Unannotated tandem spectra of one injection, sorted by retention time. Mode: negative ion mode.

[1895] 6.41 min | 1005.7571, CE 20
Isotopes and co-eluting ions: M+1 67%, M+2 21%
(1005.757, 100)
(255.233, 44)
(256.232, 6)
(749.531, 6)
(280.226, 5)
(279.235, 4)
(767.528, 4)
(631.793, 3)
(157.009, 2)
(113.025, 1)
(111.008, 1)
(1003.752, 1)
(725.547, 1)
(493.298, 1)
(488.295, 1)
(756.614, 1)

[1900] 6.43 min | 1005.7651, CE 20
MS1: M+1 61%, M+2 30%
(1005.755, 100)
(255.232, 32)
(749.529, 10)
(256.243, 8)
(279.236, 4)
(231.043, 3)
(743.514, 2)
(556.994, 2)
(750.518, 2)
(487.305, 2)
(743.555, 1)
(737.341, 1)
(113.027, 1)
(707.506, 1)
(307.777, 1)

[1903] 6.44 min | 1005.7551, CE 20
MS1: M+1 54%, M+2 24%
(1005.754, 100)
(255.232, 36)
(279.239, 13)
(749.519, 9)
(255.174, 5)
(256.229, 5)
(750.527, 4)
(256.245, 4)
(256.197, 3)
(767.516, 3)
(280.242, 3)
(558.993, 2)
(113.023, 2)
(743.532, 1)
(725.498, 1)
(157.012, 1)
(250.807, 1)
(271.272, 1)
(683.680, 1)
(487.273, 1)
(270.262, 1)
(751.535, 1)

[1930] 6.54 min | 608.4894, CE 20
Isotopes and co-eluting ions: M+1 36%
(502.503, 100)

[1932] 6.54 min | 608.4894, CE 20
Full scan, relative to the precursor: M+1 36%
(501.502, 100)
(188.116, 46)

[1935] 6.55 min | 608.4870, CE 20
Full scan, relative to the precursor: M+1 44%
(546.477, 100)
(503.497, 36)

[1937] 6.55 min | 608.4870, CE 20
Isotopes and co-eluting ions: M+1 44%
(502.462, 100)
(504.477, 74)

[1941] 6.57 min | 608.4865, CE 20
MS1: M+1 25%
(477.076, 100)
(545.498, 96)

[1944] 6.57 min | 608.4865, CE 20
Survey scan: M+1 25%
(545.494, 100)
(502.528, 80)

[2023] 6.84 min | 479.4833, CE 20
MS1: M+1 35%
(479.488, 100)
(287.791, 1)

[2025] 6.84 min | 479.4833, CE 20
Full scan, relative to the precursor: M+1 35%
(479.482, 100)
(479.534, 3)

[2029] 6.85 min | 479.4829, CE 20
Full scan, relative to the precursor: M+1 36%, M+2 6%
(479.483, 100)
(461.469, 1)

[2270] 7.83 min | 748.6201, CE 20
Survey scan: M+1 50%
(748.616, 100)
(188.089, 8)
(202.104, 8)
(149.057, 6)
(680.540, 3)
(238.280, 3)
(271.163, 3)
(203.110, 3)
(256.150, 2)
(162.063, 2)
(407.281, 2)
(324.207, 2)
(447.347, 1)
(256.130, 1)
(188.070, 1)
(679.519, 1)
(189.102, 1)
(150.055, 1)
(136.050, 1)
(216.111, 1)
(476.363, 1)
(192.115, 1)

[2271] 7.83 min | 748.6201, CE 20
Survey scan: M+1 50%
(748.619, 100)
(203.107, 11)
(149.059, 10)
(202.098, 9)
(441.135, 8)
(271.176, 5)
(475.474, 4)
(407.258, 4)
(543.430, 3)
(188.081, 3)
(339.235, 3)
(545.457, 2)
(256.150, 2)
(271.156, 2)
(169.113, 2)
(272.183, 2)
(271.193, 2)
(723.173, 1)
(560.647, 1)
(149.135, 1)
(340.264, 1)
(351.215, 1)

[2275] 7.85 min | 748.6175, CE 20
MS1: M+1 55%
(748.616, 100)
(149.060, 7)
(203.105, 6)
(188.089, 5)
(256.138, 4)
(189.093, 3)
(202.101, 3)
(102.134, 2)
(149.108, 2)
(140.041, 1)
(611.472, 1)
(194.930, 1)
(339.220, 1)
(556.420, 1)
(475.366, 1)
(339.241, 1)
(188.109, 1)
(543.423, 1)
(429.709, 1)
(473.351, 1)
(746.632, 1)
(109.919, 1)

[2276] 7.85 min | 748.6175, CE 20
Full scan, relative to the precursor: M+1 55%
(748.618, 100)
(407.306, 12)
(256.145, 9)
(188.086, 8)
(203.101, 4)
(460.329, 4)
(339.229, 4)
(149.059, 4)
(202.103, 4)
(271.172, 3)
(150.058, 3)
(150.072, 3)
(475.343, 2)
(491.004, 2)
(420.754, 2)
(161.064, 2)
(522.450, 2)
(190.091, 1)
(611.474, 1)
(132.873, 1)
(392.284, 1)
(217.113, 1)

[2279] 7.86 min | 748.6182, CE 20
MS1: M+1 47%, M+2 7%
(748.617, 100)
(257.143, 10)
(475.343, 9)
(149.061, 8)
(188.081, 7)
(202.102, 7)
(203.108, 6)
(188.091, 3)
(271.170, 3)
(189.090, 2)
(256.147, 2)
(407.321, 2)
(445.451, 2)
(214.096, 2)
(242.139, 2)
(340.275, 2)
(233.161, 2)
(339.221, 1)
(490.365, 1)
(150.066, 1)
(422.456, 1)
(597.009, 1)

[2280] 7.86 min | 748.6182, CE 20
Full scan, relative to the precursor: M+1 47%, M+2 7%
(748.618, 100)
(339.236, 11)
(272.165, 4)
(202.101, 4)
(475.377, 3)
(737.976, 3)
(149.058, 3)
(189.085, 3)
(256.155, 3)
(173.063, 3)
(340.244, 2)
(379.336, 2)
(432.296, 2)
(257.152, 2)
(636.935, 2)
(460.311, 1)
(506.300, 1)
(543.421, 1)
(188.081, 1)
(408.331, 1)
(271.172, 1)
(393.381, 1)

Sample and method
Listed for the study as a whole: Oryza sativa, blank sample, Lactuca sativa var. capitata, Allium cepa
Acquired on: Waters Xevo G2 Q-Tof
Run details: cultivar: Trevino; organism: Cichorium intybus; tissue: leaf, stem; growth med: soil (promix and vermiculite)
Data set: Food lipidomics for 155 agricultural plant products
